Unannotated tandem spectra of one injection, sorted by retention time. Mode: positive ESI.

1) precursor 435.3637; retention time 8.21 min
98.9843[100],114.0421[6],116.9960[12],198.9888[6],222.8956[5],
311.2937[29],365.3215[4],433.3098[6]

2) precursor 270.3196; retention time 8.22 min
189.1372[76],223.1810[100]

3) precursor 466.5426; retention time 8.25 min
81.0698[4],89.0681[8],133.0861[4],134.1026[7],195.1745[5],
214.2220[5],242.2486[7],243.1055[5],250.2330[4],263.9688[6],
265.1852[4],301.2106[5],341.2872[6],347.2119[4],409.2165[6],
415.7235[8],423.3538[6],449.3117[5],464.1889[5],464.3853[5],
464.4212[8],464.4883[4],466.5361[100]

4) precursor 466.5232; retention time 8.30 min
79.0542[45],126.0202[59],133.0839[63],155.0981[55],158.1052[37],
170.9528[61],184.2076[75],212.1977[43],214.2166[71],242.2482[100],
242.2845[47],254.2858[39],269.1687[47],270.2829[47],283.1749[47],
284.8045[49],285.0511[53],330.1704[73],356.0660[33],356.1754[43],
365.8173[100],405.3842[71],421.3568[31],424.2991[69],450.4778[35],
463.4762[31]

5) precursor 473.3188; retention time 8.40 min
98.9840[21],121.0125[5],173.0372[8],176.1515[5],241.1284[6],
248.9969[4],249.0687[33],250.0763[6],267.1851[4],305.1279[36],
306.1311[7],361.1924[100],362.1962[18],417.2546[47],418.2577[17],
445.4321[6],471.2871[9],471.3342[23],473.3208[71]

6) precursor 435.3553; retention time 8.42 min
98.9844[100],116.9931[11],191.1090[4],213.0061[5],228.9943[4],
229.0137[7],232.0283[4],243.1878[4],267.1746[8],294.2260[5],
390.8198[4],419.1441[4],433.2782[4],433.3087[10]

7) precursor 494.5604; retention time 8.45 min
79.0515[2],98.9843[18],116.9950[2],161.1273[2],163.0627[2],
173.0198[2],195.2027[2],242.2925[2],243.2937[2],265.0978[2],
265.2513[2],267.0683[2],267.1800[5],273.3185[2],307.1008[2],
320.2412[2],332.1334[2],422.3061[2],422.4375[4],423.4978[2],
426.0575[2],433.3426[2],435.3656[2],447.0927[3],475.3313[2],
475.4041[2],492.5115[2],494.5669[100]

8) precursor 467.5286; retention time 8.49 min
137.1268[44],227.0382[50],239.0737[77],240.1425[44],240.2664[33],
242.2582[69],277.1347[33],295.2645[37],313.2240[46],313.2751[73],
327.2949[38],330.1819[38],364.6935[56],407.2438[58],410.3435[50],
413.1823[58],447.2189[50],449.3465[40],452.3842[44],465.1133[48],
465.2925[35],465.3552[46],465.4342[100],465.4824[75]

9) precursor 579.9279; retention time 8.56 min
83.0875[30],89.0604[26],93.0689[26],103.0747[32],117.0946[26],
127.0326[34],133.0883[35],153.1690[42],158.1109[35],173.1544[62],
175.1270[38],214.1518[59],243.1680[33],263.2282[27],272.2046[26],
283.2615[44],284.2965[66],296.2929[41],316.1991[26],330.2444[26],
382.3474[44],429.2713[50],485.3397[40],562.5459[61],563.5609[58],
564.5307[34],576.6868[26],579.9317[100]

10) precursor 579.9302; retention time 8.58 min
115.1106[100],123.0938[18],137.1315[18],157.1242[23],159.1360[18],
168.1097[18],173.1526[41],175.1283[24],181.1533[17],184.1702[32],
185.1321[18],214.1483[21],235.2378[19],243.1771[22],272.1978[33],
284.2933[53],330.2555[32],331.2529[17],369.2578[17],381.2868[18],
509.9595[20],539.3171[21],539.8497[20],562.5565[73],563.5579[32],
564.5771[39],571.4294[35],578.4049[29]

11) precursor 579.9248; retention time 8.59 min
87.0455[37],97.0652[53],115.0773[42],115.1096[100],132.0897[50],
173.1544[84],185.1322[37],200.0953[36],247.2382[37],255.0050[37],
261.2022[40],263.2364[37],265.2503[49],272.1993[79],278.2809[51],
284.2955[47],289.2191[42],297.3065[44],311.2924[61],312.3290[47],
347.2865[47],379.3561[54],382.3338[39],559.5040[37],562.5684[49],
571.4106[49],576.5032[41],578.3721[39]

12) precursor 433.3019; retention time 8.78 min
98.9626[4],98.9843[100],116.9939[8],213.0052[6],214.9843[6],
229.0033[6],281.1262[4],431.3553[12],433.3022[12]

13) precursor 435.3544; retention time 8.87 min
98.9848[100],116.9941[16],267.1751[10],435.3526[4]

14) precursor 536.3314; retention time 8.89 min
117.0916[19],164.1494[10],175.1353[14],191.0030[11],203.1287[12],
208.0375[9],209.1323[9],216.9944[9],271.0575[8],281.2958[19],
282.2780[100],283.2838[13],299.3021[24],355.0638[12],365.1731[13],
372.1373[12],373.0906[9],477.2998[26],478.2940[14],479.2673[11],
492.1237[8],500.4786[12],518.4951[13],533.3644[19],534.3251[9],
534.3654[17],534.4943[17],534.5352[16]

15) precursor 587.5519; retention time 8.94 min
81.0310[5],87.0468[7],122.1048[6],145.1010[5],149.1360[5],
191.1635[7],192.1745[5],202.1668[7],233.1739[7],242.9339[5],
268.1756[6],273.2024[6],280.2830[5],298.3115[8],299.3154[12],
318.2387[5],321.0864[5],543.3411[6],558.0033[5],566.5450[9],
566.5785[13],572.5405[5],584.5942[47],585.3998[5],585.4371[6],
585.5911[14],586.0485[21],587.5528[100]

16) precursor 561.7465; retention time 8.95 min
273.6979[4],281.2933[16],282.2797[92],283.2765[13],299.3061[14],
309.3260[13],310.3126[100],311.3065[12],327.3366[11],559.3781[11]

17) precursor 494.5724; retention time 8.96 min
95.0473[6],98.9846[100],116.9941[13],126.0546[6],139.1185[11],
155.0098[7],177.1110[5],187.0382[7],193.7684[11],205.1057[8],
232.1047[6],242.2835[10],251.1720[7],261.2577[8],267.1733[14],
294.8322[6],296.3579[6],327.1458[9],415.4342[6],435.3539[8],
440.8464[7],453.3305[15],473.4908[6],477.6969[10],480.4837[7],
491.4566[11],492.4630[10],492.5187[9]

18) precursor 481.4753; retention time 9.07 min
87.0444[24],98.9876[38],109.0999[22],165.0794[30],209.0827[21],
226.0377[26],226.2177[100],227.2197[33],229.2175[30],254.2578[39],
264.2302[21],271.2711[32],281.3000[20],282.2743[83],298.0454[21],
299.3027[22],312.3285[21],314.1424[31],321.3128[20],379.1739[21],
435.3692[22],441.3004[26],457.7368[43],478.4637[65],479.2536[21],
479.3265[72],479.4608[81],479.5407[45]

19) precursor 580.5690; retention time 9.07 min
87.0464[11],115.0781[14],117.0889[9],155.1079[12],217.1909[9],
226.2523[9],227.1997[18],256.2382[10],258.1638[7],259.2076[7],
264.2069[8],270.2784[15],278.2758[7],280.2634[17],280.3019[18],
282.2750[12],284.2963[18],296.2951[11],298.3069[34],310.3120[16],
314.3028[11],316.3194[21],532.5367[7],560.5627[9],563.5657[13],
564.5728[100],565.5853[22],566.6157[8]

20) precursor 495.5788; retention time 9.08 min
87.0438[13],89.0575[7],95.0869[8],98.9855[100],99.0796[7],
109.1027[9],116.9986[15],181.1511[7],187.0345[8],188.0423[6],
190.8970[7],240.0710[6],257.1589[7],267.1707[12],268.3025[7],
269.1831[8],277.1423[7],281.1094[7],301.0145[7],338.9386[7],
341.0971[9],435.3538[24],436.3305[7],436.3594[15],457.3291[9],
457.3610[8],466.2184[7],491.0273[8]

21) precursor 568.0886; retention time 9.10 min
175.1358[5],281.2971[13],282.2782[90],283.2807[24],299.3045[19],
300.3106[5],309.3261[20],310.3105[100],311.3138[21],327.3356[17],
328.3386[7],565.5643[67],566.5693[37]

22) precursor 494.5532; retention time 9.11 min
97.0993[14],98.9846[100],116.9929[23],124.0931[13],153.0717[17],
165.1104[13],177.1187[9],187.0358[32],187.8751[20],267.1726[46],
268.2650[10],269.0313[9],271.0578[58],273.0561[16],284.7177[14],
296.2371[16],310.3206[22],317.1635[14],341.3217[17],407.1488[13],
437.1766[11],453.3376[43],454.2939[36],455.3440[15],483.2470[12],
491.4449[13],492.4483[12],492.5175[18]

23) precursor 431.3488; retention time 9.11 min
98.9827[100],113.1398[14],116.9933[16],119.0862[12],136.0879[14],
137.0601[15],138.1319[10],151.0775[32],151.1466[12],162.0626[11],
163.0710[13],165.0645[14],165.0875[91],165.1172[10],167.0692[53],
177.0934[15],181.0884[9],191.0709[9],193.0851[9],207.0993[14],
219.1376[13],235.1287[10],283.2792[15],291.1874[10],331.3087[12],
429.2779[20],429.3690[40],431.3543[65]

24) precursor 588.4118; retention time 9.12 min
97.1016[62],103.0741[65],115.0766[73],125.0929[62],127.1521[96],
136.1132[62],165.1190[100],167.1279[60],178.1093[85],195.1165[90],
219.1620[60],227.1946[85],235.2089[67],277.2155[79],286.1250[58],
291.2129[65],297.1526[62],302.2587[60],311.3000[62],330.3001[58],
420.1357[58],430.3772[58],475.8885[62],531.2656[92],573.4008[65],
585.0379[62],586.0514[85],586.5567[71]

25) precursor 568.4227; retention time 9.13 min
117.0916[8],175.1328[7],281.2945[14],282.2787[100],283.2812[21],
299.3043[17],309.3260[16],310.3105[96],311.3145[21],327.3361[19],
328.3409[4],565.5674[77],566.5722[38]

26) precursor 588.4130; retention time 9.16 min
117.0906[41],124.0888[59],143.1044[41],151.0807[57],157.1008[59],
174.1268[41],175.1397[90],186.1189[67],194.0799[46],198.1220[46],
206.1393[41],245.2235[52],247.8096[67],265.1837[56],281.3090[86],
311.2868[56],335.1259[43],340.6519[48],345.3118[43],357.2735[43],
417.7902[63],511.3494[44],555.5302[48],558.0065[48],565.3831[44],
567.6008[67],586.0515[100],586.5348[67]

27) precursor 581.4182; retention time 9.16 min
81.0326[9],95.0924[9],99.0792[14],115.0779[11],116.0822[9],
118.0961[14],137.1426[9],154.0870[10],240.2598[9],247.8289[15],
268.3015[10],280.3029[30],284.2932[37],294.2757[12],296.2568[10],
296.2975[34],298.3089[62],299.3096[18],314.3038[24],317.9529[9],
438.2912[10],560.5027[10],562.5521[9],564.5740[100],565.5599[13],
578.5530[17],579.5005[9],579.5682[9]

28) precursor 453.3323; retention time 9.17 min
97.0665[4],98.9793[5],133.0972[3],179.1073[4],187.0390[41],
188.0399[5],189.0257[4],205.0478[4],206.0555[8],233.1590[6],
248.7474[5],252.2051[4],257.2638[3],268.1697[4],284.2815[4],
303.0823[6],412.9947[4],422.3634[4],423.3127[4],435.2359[3],
435.3667[4],436.3645[4],450.4033[7],451.2171[7],451.3488[5],
451.4108[16],451.4774[8],453.3366[100]

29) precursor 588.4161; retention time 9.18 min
80.9496[76],83.0853[84],85.0939[54],87.0378[62],105.0663[68],
117.0886[100],149.9539[60],174.1268[48],175.1313[84],186.1266[48],
195.1112[54],206.1385[72],215.1457[72],233.1854[76],264.2439[52],
267.1809[80],273.1906[80],276.1417[92],276.2619[50],306.2110[58],
331.2245[60],334.2441[72],429.2926[54],558.0157[74],566.4645[54],
583.4432[58],586.0598[90],586.5444[94]

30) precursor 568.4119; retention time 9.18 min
117.0888[8],175.1297[11],281.2945[13],282.2790[100],283.2826[18],
299.3065[14],300.3052[6],309.3217[9],310.3098[72],311.3123[15],
327.3380[19],328.3430[6],565.5673[76],566.5693[23]

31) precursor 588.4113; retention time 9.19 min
81.0697[43],82.0351[31],85.0637[33],106.0577[36],110.1017[40],
117.0899[100],123.0786[34],154.1283[34],173.1529[36],186.1352[31],
244.1680[31],263.2340[32],265.9427[31],267.1606[32],291.2200[32],
309.2936[30],331.2057[31],332.2385[44],350.3441[31],415.9854[34],
585.3482[33],585.3994[34],585.4356[43],585.5374[32],585.5831[39],
586.0566[47],586.4000[39],586.5222[48]

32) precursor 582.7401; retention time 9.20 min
81.0298[35],82.0629[15],97.0921[12],97.9029[16],99.0801[14],
110.1424[17],117.0885[24],157.1100[15],175.1331[29],205.1633[13],
251.1824[13],268.2978[18],280.2931[14],284.2898[20],296.2594[19],
298.3112[51],299.3214[14],311.3018[14],312.2923[14],316.3262[19],
323.3029[20],429.2608[13],438.7932[13],564.5703[100],565.5718[49],
566.5829[20],579.5498[20],580.5423[14]

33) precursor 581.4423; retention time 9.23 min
81.0296[36],95.0843[24],115.0728[23],146.1118[16],150.1273[16],
193.1629[36],215.1503[15],244.1630[23],248.8922[16],265.2647[41],
279.2323[22],283.2700[37],284.2963[64],291.1763[15],296.2958[35],
298.3112[92],299.3030[18],316.3222[19],324.2881[19],327.3466[16],
328.3419[19],354.3709[19],389.7712[16],409.2717[22],412.1890[16],
564.5707[100],565.5743[52],579.4022[20]

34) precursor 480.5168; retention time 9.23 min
87.0319[12],98.9860[9],139.0751[8],149.0124[11],175.1470[7],
178.1646[10],189.1618[6],227.1925[8],240.2704[8],256.2631[8],
266.2809[16],268.3059[9],282.2802[7],339.1294[7],353.2904[8],
433.3467[7],448.4183[7],477.4101[6],478.3680[5],478.4606[60],
478.5744[8],480.5215[100]

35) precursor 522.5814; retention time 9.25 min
98.9790[32],117.0872[31],165.0586[31],190.9060[100],204.1107[26],
209.0117[30],209.1179[30],215.1452[32],227.1992[35],280.0984[39],
281.0559[56],290.8285[38],293.2981[26],299.0537[35],309.8071[33],
309.8450[27],310.8356[46],358.8123[27],372.2811[48],388.2329[31],
428.8191[43],461.3628[39],463.3820[32],475.2831[41],489.4913[31],
507.4443[35],519.3253[39],519.5436[30]

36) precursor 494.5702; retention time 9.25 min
87.0462[2],98.9842[12],116.9948[2],155.0062[1],165.0520[1],
187.0362[6],188.0274[2],194.1913[2],196.1172[2],199.1356[1],
231.1365[1],252.0510[1],266.9944[2],267.1674[4],327.3181[2],
337.8131[1],424.0359[2],425.3073[2],435.2390[2],435.3513[2],
453.3337[5],457.3320[1],473.4883[1],476.4876[1],491.2763[2],
492.4730[2],492.7478[1],494.5683[100]

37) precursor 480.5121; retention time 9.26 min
79.0557[8],98.9841[30],167.0672[9],189.1234[11],209.2314[9],
225.2228[10],226.2175[8],243.2394[9],256.2633[8],257.2657[8],
266.2823[8],267.1685[7],282.2789[10],283.1686[9],283.2319[10],
312.3146[8],332.0455[9],394.2523[8],405.4323[8],447.4650[10],
450.4555[8],464.4307[11],465.3444[8],477.4495[27],478.1762[11],
478.2412[10],478.4545[100],478.5420[11]

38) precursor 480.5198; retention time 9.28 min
87.0457[8],100.9900[5],111.0924[7],121.0991[5],133.0849[6],
175.0035[5],177.1644[5],207.0424[4],211.0834[5],213.0535[5],
227.1702[4],256.2560[5],266.2748[6],267.2799[4],268.3011[4],
291.2240[6],301.1036[4],322.1319[4],325.2793[4],435.2908[4],
448.4581[4],461.3496[5],465.3766[5],477.4131[5],478.4553[44],
478.5047[11],478.7692[5],480.5157[100]

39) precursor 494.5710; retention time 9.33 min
87.0433[1],98.9843[17],111.1189[2],116.9913[1],133.0980[2],
194.1918[1],209.0737[1],236.7630[1],245.0724[1],265.1754[1],
267.0668[1],271.2711[2],284.8044[1],327.2833[1],374.9307[1],
413.3196[1],419.1939[1],433.4759[2],435.3552[6],450.7986[1],
453.3155[1],453.3429[2],478.4938[3],491.4733[1],492.1218[1],
492.4509[2],492.4906[4],494.5663[100]

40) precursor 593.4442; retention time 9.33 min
108.0862[5],109.0812[5],117.0907[25],146.1128[6],175.1364[12],
186.1214[8],190.1438[5],215.1423[6],233.1754[10],236.2359[5],
254.2431[5],264.2683[100],265.2674[13],282.2786[13],292.2969[30],
302.2125[6],310.3084[20],313.2053[5],320.7335[5],327.1677[6],
487.3206[5],559.5563[5],575.5317[6],576.5690[37],577.5779[28],
578.5788[8],590.5508[6],591.4327[9]

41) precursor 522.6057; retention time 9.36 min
81.0706[22],109.1035[34],152.1469[22],168.9229[28],190.8195[22],
190.8963[35],191.9059[30],195.1648[23],203.1806[22],245.2195[20],
267.1543[30],270.3166[23],299.2698[20],305.2732[32],305.2995[24],
334.7390[28],339.0807[29],355.2514[24],366.3240[24],471.5018[22],
502.4235[25],502.5136[50],503.5022[25],519.5212[42],520.3259[22],
520.4686[53],520.5247[100],520.8900[29]

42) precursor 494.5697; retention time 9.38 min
87.0417[1],97.1036[2],98.9840[16],116.9958[1],169.1962[2],
226.8896[1],229.0499[1],267.1543[1],271.0556[2],288.8790[1],
295.1975[1],313.8503[1],363.1744[1],421.2025[1],423.8935[1],
435.3576[8],436.3640[1],453.3383[2],478.0230[1],478.5004[2],
479.5051[1],480.3461[1],489.8091[1],491.4034[1],491.4436[2],
492.4911[4],492.5325[2],494.5672[100]

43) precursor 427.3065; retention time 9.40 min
90.9783[7],98.0978[7],101.0606[7],121.0696[6],123.0767[7],
165.0515[6],167.0700[6],189.1280[6],203.1012[6],203.1205[9],
219.1382[4],243.2932[8],245.1606[8],289.2146[5],336.3304[5],
343.3004[6],381.2548[5],411.2400[6],425.1645[8],425.2082[4],
425.4954[4],427.3015[100]

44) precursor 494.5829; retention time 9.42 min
98.9842[100],116.9959[26],135.1156[13],164.0852[14],215.1657[14],
241.0565[9],266.2802[10],267.1755[16],270.3172[9],271.3260[9],
279.1393[10],283.1774[10],338.8612[9],343.7164[12],381.3177[13],
422.4344[11],426.7636[10],430.3825[9],435.3532[24],435.3925[11],
440.5102[11],453.3664[12],475.2917[18],479.3816[10],480.2042[15],
491.2692[12],492.4787[20],492.5464[11]

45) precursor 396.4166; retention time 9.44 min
137.0839[9],147.1051[13],195.1272[17],196.1324[11],199.1658[6],
239.1439[10],243.2271[8],366.2603[9],377.1814[8],379.3029[7],
392.8209[5],394.2106[9],394.4271[9],396.4200[100]

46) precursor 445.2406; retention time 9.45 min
139.0692[10],204.1815[10],207.2095[8],289.2923[12],343.1973[8],
359.0406[12],371.2310[9],394.7917[5],398.0219[7],399.2343[21],
400.0737[6],401.3168[12],402.3668[8],427.2973[8],429.0558[8],
429.3436[11],443.2549[21],443.2955[48],443.3334[75],443.3889[11],
443.4280[7],445.2402[100]

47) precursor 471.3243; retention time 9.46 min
137.0064[7],178.0864[10],202.9601[7],217.9681[8],221.1274[9],
234.8967[7],247.2393[6],308.2985[14],311.3106[6],361.1865[6],
369.2299[8],399.3608[9],425.2876[8],435.3559[5],444.3731[11],
467.5268[7],468.4113[5],468.5164[10],468.5500[9],469.3089[12],
469.3762[7],469.4616[19],469.5546[19],471.3250[100]

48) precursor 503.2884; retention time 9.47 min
87.0460[9],111.0389[7],163.1467[9],168.0765[12],174.0813[8],
207.1313[7],219.2070[7],227.1267[9],228.8949[9],252.2518[6],
311.2885[5],369.3593[8],385.1827[8],387.2711[7],425.2652[12],
457.2903[8],458.2807[9],482.4366[6],484.1801[6],484.3450[6],
484.4391[6],487.5058[15],500.4838[10],500.9477[10],501.2516[7],
501.3373[6],501.5225[33],503.2845[100]

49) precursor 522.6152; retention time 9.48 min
84.0408[10],89.0597[9],98.9857[8],111.0842[13],127.0356[8],
141.1670[7],157.1037[9],161.0579[8],189.1610[10],213.1916[9],
225.1535[7],256.2615[17],264.2692[12],281.2632[8],291.9948[9],
320.2412[10],401.2351[7],463.3763[7],480.5150[100],481.5165[26],
482.5186[12],483.5314[8],514.7587[12],517.9109[8],519.5224[28],
520.2332[13],520.5257[8],520.5739[8]

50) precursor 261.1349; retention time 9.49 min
164.1052[42],175.0646[90],188.0703[50],219.1566[77],231.0313[52],
232.0410[63],234.1709[100]

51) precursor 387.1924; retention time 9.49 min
97.0637[5],109.0682[6],133.0976[7],134.0869[4],250.9712[5],
283.1601[7],323.1765[5],339.3441[4],341.1463[5],341.1904[14],
342.1934[9],371.2232[6],385.2380[15],385.3023[6],385.3439[5],
387.1952[100]

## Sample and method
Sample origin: Homo sapiens
Mass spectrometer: maXis
Study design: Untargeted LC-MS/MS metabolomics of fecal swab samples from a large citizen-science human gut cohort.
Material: feces
Clinical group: unhealthy (not otherwise specified)
Extract: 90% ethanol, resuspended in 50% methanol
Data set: AmericanGut3K dataset
Accession: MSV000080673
